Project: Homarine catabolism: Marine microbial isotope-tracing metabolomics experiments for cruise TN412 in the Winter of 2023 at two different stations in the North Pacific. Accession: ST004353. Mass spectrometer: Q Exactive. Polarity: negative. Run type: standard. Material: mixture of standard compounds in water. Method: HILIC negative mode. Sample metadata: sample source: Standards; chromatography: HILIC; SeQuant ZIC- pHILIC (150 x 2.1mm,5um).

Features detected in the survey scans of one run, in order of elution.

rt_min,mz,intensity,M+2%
10.05,61.005,4.5e4,-
10.05,77.968,3.0e4,-
10.09,362.157,6.7e4,-
10.09,183.044,4.4e4,-
10.09,283.629,4.0e4,-
10.09,253.093,3.5e4,-
10.09,133.032,2.7e4,-
10.11,99.044,2.4e4,-
10.12,129.003,3.6e4,-
10.12,137.940,3.5e4,-
10.12,74.024,2.8e4,-
10.12,186.994,2.7e4,-
10.14,95.979,1.6e5,-
10.14,93.017,3.6e4,-
10.15,257.048,3.7e4,-
10.17,315.039,2.5e4,-
10.17,124.065,2.4e4,-
10.18,202.072,7.0e4,-
10.18,146.024,3.9e4,-
10.18,212.876,3.5e4,-
10.20,107.035,1.6e5,-
10.20,132.056,1.2e5,-
10.20,258.056,1.2e5,-
10.20,263.097,3.1e4,-
10.21,91.029,1.5e5,-
10.21,211.912,4.0e4,-
10.23,141.000,1.1e5,-
10.23,228.070,3.4e4,-
10.24,96.969,1.0e5,-
10.24,304.104,9.9e4,-
10.24,134.894,8.4e4,-
10.24,123.901,3.9e4,-
10.26,322.115,7.5e4,-
10.26,98.966,5.4e4,-
10.26,114.935,3.0e4,-
10.27,423.162,5.6e4,-
10.27,256.947,5.1e4,-
10.27,206.952,3.0e4,-
10.29,459.139,1.5e5,-
10.29,461.136,5.5e4,-
